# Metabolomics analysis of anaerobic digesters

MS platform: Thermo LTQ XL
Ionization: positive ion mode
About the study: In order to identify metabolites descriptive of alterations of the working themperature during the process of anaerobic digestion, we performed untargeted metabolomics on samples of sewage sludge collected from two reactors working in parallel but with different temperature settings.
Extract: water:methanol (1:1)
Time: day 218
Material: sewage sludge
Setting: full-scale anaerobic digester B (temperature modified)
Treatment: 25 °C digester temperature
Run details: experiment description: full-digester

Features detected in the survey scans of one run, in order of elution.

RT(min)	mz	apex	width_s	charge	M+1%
0.64	319.284	6.2e4	6	1	21
0.64	453.167	3.6e4	5	1	28
0.64	473.263	3.1e4	5	1	23
0.64	502.279	2.5e4	5	-	-
0.64	249.205	1.4e4	9	-	-
0.64	524.450	1.1e4	8	-	-
0.64	168.933	1.0e4	6	-	-
0.64	114.091	9.9e3	27	-	-
0.66	432.237	4.1e5	5	1	20
0.66	357.311	7.2e4	5	1	24
0.66	308.279	1.6e4	5	-	-
0.66	291.252	1.2e4	8	-	-
0.66	460.268	1.2e4	7	-	-
0.66	228.232	1.2e4	5	-	-
0.66	89.079	9.1e3	16	-	-
0.67	425.136	1.0e5	5	1	25
0.67	445.232	6.8e4	5	1	27
0.67	474.248	4.1e4	5	1	25
0.67	408.368	3.4e4	7	1	28
0.67	377.326	2.5e4	7	-	-
0.67	369.169	2.3e4	6	-	-
0.67	216.159	2.0e4	5	-	-
0.67	267.122	1.2e4	7	-	-
0.67	305.268	8.3e3	8	-	-
0.69	380.337	9.0e4	4	1	21
0.69	394.352	5.0e4	5	1	31
0.69	363.310	3.8e4	4	1	21
0.69	570.544	3.4e4	5	1	41
0.69	584.559	2.2e4	5	1	37
0.69	281.102	1.7e4	5	-	-
0.69	352.305	1.6e4	5	-	-
0.69	314.093	1.4e4	4	-	-
0.69	105.070	1.2e4	5	-	-
0.69	401.266	1.1e4	6	-	-
0.69	319.263	1.1e4	11	-	-
0.69	542.514	9.5e3	5	-	-
0.69	268.227	8.9e3	8	-	-
0.70	228.195	2.2e5	5	1	10
0.70	258.242	2.2e5	5	1	11
0.70	298.274	5.3e4	5	-	-
0.70	556.529	2.1e4	5	1	36
0.70	300.289	1.5e4	5	-	-
0.70	335.279	1.4e4	5	-	-
0.70	286.273	1.4e4	5	-	-
0.72	214.180	4.0e4	5	-	-
0.72	317.247	1.6e4	11	-	-
0.72	279.216	8.8e3	4	-	-
0.73	207.159	6.6e4	5	1	10
0.73	243.170	4.2e4	4	-	-
0.73	224.185	1.8e4	5	-	-
0.73	200.164	1.4e4	5	-	-
0.73	231.159	1.0e4	6	-	-
0.75	438.378	5.0e4	6	1	28
0.75	244.227	3.3e4	5	-	-
0.75	452.393	3.1e4	7	-	-
0.75	510.435	1.2e4	9	-	-
0.75	249.169	1.1e4	4	-	-
0.75	295.121	1.0e4	4	-	-
0.75	568.477	1.0e4	5	-	-
0.77	59.060	2.4e5	9	-	-
0.77	424.363	1.1e5	4	1	22
0.77	159.043	3.6e4	5	-	-
0.77	396.332	2.6e4	4	-	-
0.77	490.352	1.9e4	4	-	-
0.77	382.280	1.7e4	4	-	-
0.77	324.238	1.4e4	4	-	-
0.77	372.347	1.3e4	10	-	-
0.77	162.946	8.9e3	5	-	-
0.78	288.253	3.0e5	3	1	13
0.78	301.216	1.3e5	4	-	-
0.78	502.373	7.5e4	4	1	25
0.78	144.982	6.3e4	5	-	-
0.78	286.237	3.9e4	5	-	-
0.78	172.133	1.3e4	4	-	-
0.80	299.258	3.8e5	5	-	-
0.80	251.185	1.7e5	4	-	-
0.80	295.226	1.6e5	4	-	-
0.80	297.242	1.5e5	3	-	-
0.80	316.284	8.0e4	5	-	-
0.80	482.404	6.7e4	4	1	28
0.80	496.420	3.0e4	5	-	-
0.80	146.980	2.7e4	6	-	-
0.80	440.358	1.9e4	4	-	-
0.80	312.253	1.9e4	4	-	-
0.80	273.167	1.8e4	4	-	-
0.80	286.106	1.2e4	12	-	-
0.81	284.222	1.0e5	3	-	-
0.81	512.414	9.7e4	5	-	-
0.81	324.069	9.6e4	7	-	-
0.81	287.117	9.0e4	8	1	10
0.81	269.211	8.9e4	3	-	-
0.81	468.389	7.8e4	4	-	-
0.81	546.399	6.8e4	4	1	19
0.81	244.190	6.7e4	3	-	-
0.81	526.430	6.2e4	4	-	-
0.81	570.456	5.8e4	5	-	-
0.81	193.143	5.4e4	3	-	-
0.81	114.091	5.0e4	4	-	-
0.81	590.424	4.9e4	4	-	-
0.81	279.231	3.4e4	3	-	-
0.81	308.095	3.4e4	5	-	-
0.81	540.445	3.1e4	4	-	-
0.81	242.175	2.3e4	3	-	-
0.81	315.253	2.3e4	4	-	-
0.81	309.206	1.5e4	3	-	-
0.81	96.921	1.0e4	10	-	-
0.83	60.044	4.0e5	10	-	-
0.83	515.243	1.1e5	4	-	-
0.83	256.263	4.5e4	4	-	-
0.83	246.206	2.2e4	11	-	-
0.83	328.320	2.2e4	4	-	-
0.83	140.001	1.8e4	7	-	-
0.83	192.140	1.2e4	7	-	-
0.83	66.150	1.1e4	5	-	-
0.84	300.289	2.5e5	4	-	-
0.84	118.086	3.1e4	10	-	-
0.84	165.109	2.4e4	11	-	-
0.84	181.028	1.5e4	5	-	-
0.84	380.191	1.4e4	4	-	-
0.84	194.749	7.9e3	26	-	-
0.86	406.202	2.3e5	6	1	23
0.86	326.377	4.8e4	5	-	-
0.87	123.091	1.4e5	8	1	6
0.87	101.070	5.8e4	7	-	-
0.87	316.211	2.0e4	4	-	-
0.87	296.135	1.4e4	7	-	-
0.89	242.284	1.6e5	8	1	12
0.89	358.367	1.7e4	10	-	-
0.89	124.087	1.4e4	7	-	-
0.90	304.299	4.8e4	7	1	26
0.92	124.086	2.3e4	14	-	-
0.93	330.336	2.0e4	11	-	-
0.93	165.113	1.5e4	7	-	-
0.95	227.175	3.4e4	12	1	18
0.95	356.351	1.4e4	11	-	-
0.96	334.295	1.2e4	4	-	-
0.96	59.061	9.8e3	8	-	-
0.98	287.116	3.6e4	15	-	-
0.98	207.159	1.3e4	62	-	-
0.99	79.989	1.6e5	22	-	-
0.99	131.081	8.6e3	8	-	-
1.01	302.305	1.8e4	13	-	-
1.01	199.180	8.6e3	33	-	-
1.02	424.363	1.1e4	67	-	-
1.04	459.350	1.2e4	45	-	-
1.05	177.043	1.7e5	46	-	-
1.05	88.063	1.7e4	9	-	-
1.07	105.090	9.3e3	42	-	-
1.07	452.394	8.5e3	27	-	-
1.07	199.188	8.4e3	17	-	-
1.08	285.032	1.1e4	24	-	-
1.08	194.070	9.2e3	65	-	-
1.10	165.113	1.2e4	5	-	-
1.11	415.324	8.7e3	23	-	-
1.13	234.040	1.2e4	12	-	-
1.14	709.072	9.2e4	75	-	-
1.14	287.043	4.2e4	73	-	-
1.14	217.104	3.0e4	28	-	-
1.14	299.257	1.1e4	15	-	-
1.16	88.063	2.0e4	16	-	-
1.17	81.033	1.1e4	16	-	-
1.19	127.050	5.1e4	15	-	-
1.19	152.099	9.0e3	24	-	-
1.19	658.051	8.1e3	11	-	-
1.20	287.113	1.1e4	12	-	-
1.20	81.044	9.6e3	11	-	-
1.20	117.054	9.0e3	23	-	-
1.22	173.078	1.3e4	25	-	-
1.24	59.060	4.1e5	4	-	-
1.24	713.066	2.2e5	75	-	-
1.24	60.044	1.8e5	11	-	-
1.24	711.069	1.8e5	77	-	-
1.24	151.096	1.3e5	18	-	-
1.24	243.097	3.2e4	20	1	15
1.24	122.096	1.0e4	20	-	-
1.30	179.040	1.4e5	70	-	-
1.30	285.046	6.1e4	73	-	-
1.30	181.037	3.2e4	35	-	-
1.30	721.055	1.6e4	73	-	-
1.31	232.043	2.1e4	57	-	-
1.31	718.057	7.8e3	43	-	-
1.33	168.122	5.5e4	29	-	-
1.33	81.044	1.1e4	6	-	-
1.34	64.015	1.9e5	12	-	-
1.34	340.047	6.1e4	76	-	-
1.34	83.060	5.9e4	36	-	-
1.34	123.091	3.1e4	7	-	-
1.34	342.044	2.9e4	50	-	-
1.34	122.096	8.9e3	7	-	-
1.36	283.049	3.8e4	78	-	-
1.37	195.122	2.2e5	26	1	5
1.37	114.091	1.6e4	22	-	-
1.39	716.059	1.2e4	34	-	-
1.39	70.065	7.9e3	35	-	-
1.42	60.044	1.9e5	12	-	-
1.43	212.149	3.3e4	35	-	-
1.43	230.046	1.6e4	40	-	-
1.43	133.085	1.5e4	6	-	-
1.43	452.394	1.2e4	16	-	-
1.43	141.066	8.0e3	38	-	-
